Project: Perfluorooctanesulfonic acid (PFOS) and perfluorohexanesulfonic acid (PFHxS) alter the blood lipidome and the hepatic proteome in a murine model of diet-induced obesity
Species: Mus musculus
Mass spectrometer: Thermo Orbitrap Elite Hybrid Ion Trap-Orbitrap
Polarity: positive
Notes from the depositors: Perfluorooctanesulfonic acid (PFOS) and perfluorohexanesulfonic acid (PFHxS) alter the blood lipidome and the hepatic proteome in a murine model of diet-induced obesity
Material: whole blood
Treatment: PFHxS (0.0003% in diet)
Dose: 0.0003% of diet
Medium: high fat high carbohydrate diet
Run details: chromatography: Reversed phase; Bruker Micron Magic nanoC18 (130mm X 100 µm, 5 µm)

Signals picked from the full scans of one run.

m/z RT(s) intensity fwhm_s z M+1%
633.369 130 2.4e5 13 - -
575.126 134 1.4e6 44 1 37
575.096 134 8.0e5 20 1 40
391.065 134 6.6e5 16 2 62
473.599 134 4.7e5 16 - -
631.352 134 3.8e5 26 - -
567.330 134 3.3e5 36 - -
465.083 134 3.2e5 13 - -
589.343 134 2.7e5 23 - -
548.083 134 2.0e5 14 - -
362.071 134 1.7e5 18 - -
427.059 137 4.5e5 28 - -
430.389 137 2.9e5 28 - -
529.139 137 2.3e5 14 - -
478.330 141 2.9e5 32 - -
351.091 144 1.4e5 23 - -
410.179 144 1.3e5 23 - -
523.304 144 9.6e4 15 - -
395.063 152 2.4e5 23 1 14
415.254 152 6.3e4 20 - -
404.233 152 4.2e4 16 - -
455.249 156 1.0e5 25 - -
404.202 156 4.8e4 21 - -
371.227 156 4.5e4 16 - -
411.222 156 3.9e4 21 - -
426.215 156 3.8e4 21 - -
382.189 160 3.7e4 16 - -
366.109 168 6.8e4 34 1 11
467.102 173 1.1e5 31 1 25
393.298 173 6.8e4 18 1 18
393.083 173 5.8e4 30 1 16
850.251 186 9.7e4 25 1 78
998.288 186 6.8e4 21 1 90
815.214 186 3.9e4 21 1 71
815.214 250 4.0e4 34 1 71
429.089 745 3.9e5 10 1 39
356.070 745 8.4e4 10 1 5
504.108 745 4.5e4 10 - -
433.204 1102 3.9e4 10 1 16
477.231 1160 7.1e4 13 1 21
455.249 1160 3.7e4 13 1 23
521.257 1208 1.2e5 12 1 23
516.302 1208 8.3e4 14 1 23
499.275 1208 8.0e4 14 1 21
481.262 1216 4.7e4 12 1 21
459.280 1216 4.4e4 12 1 19
476.307 1218 5.5e4 12 1 20
560.328 1253 1.6e5 13 1 26
565.283 1253 1.6e5 11 1 25
543.301 1253 1.5e5 11 1 25
520.333 1259 9.3e4 10 1 22
503.306 1259 6.0e4 10 1 20
525.288 1259 5.2e4 10 1 21
604.354 1290 3.2e5 13 1 29
587.327 1290 2.4e5 13 1 29
609.309 1290 1.9e5 12 1 28
564.359 1296 1.3e5 13 1 23
547.332 1296 7.1e4 13 1 24
569.314 1296 5.9e4 13 1 26
648.380 1323 3.4e5 14 1 30
631.353 1323 1.9e5 14 1 30
653.335 1323 1.4e5 14 1 27
608.385 1330 1.2e5 17 1 28
591.359 1330 6.0e4 17 1 26
613.340 1334 3.7e4 17 1 27
692.406 1355 2.3e5 14 1 34
675.380 1355 1.1e5 12 1 30
697.361 1355 8.4e4 12 1 34
652.411 1362 7.6e4 10 1 28
736.432 1383 1.1e5 17 1 32
719.406 1383 4.3e4 17 1 36
780.458 1412 4.9e4 20 1 35
479.277 1412 4.0e4 22 2 44
501.291 1430 7.3e4 20 2 47
509.804 1430 4.7e4 20 2 48
412.746 1435 4.1e4 15 2 39
404.233 1435 3.6e4 15 2 41
523.304 1450 1.1e5 19 2 49
531.817 1450 7.1e4 23 2 49
534.295 1450 4.4e4 19 2 43
545.317 1471 1.7e5 19 2 52
553.830 1471 1.1e5 19 2 52
556.308 1471 6.2e4 22 2 55
567.299 1471 4.3e4 19 2 48
564.821 1471 3.8e4 19 2 52
567.330 1486 2.5e5 21 2 57
575.843 1486 1.5e5 21 2 57
578.321 1486 9.1e4 21 2 53
586.834 1486 6.2e4 21 2 55
584.357 1486 4.8e4 21 2 52
589.312 1486 4.5e4 21 2 56
589.343 1502 2.6e5 17 2 65
597.857 1502 1.9e5 17 2 59
600.334 1502 9.5e4 17 2 60
608.847 1502 6.6e4 20 2 53
606.370 1502 6.3e4 20 2 55
611.326 1502 3.8e4 20 2 57
611.356 1516 2.7e5 21 2 62
619.870 1516 1.7e5 21 2 63
622.347 1516 8.8e4 21 2 58
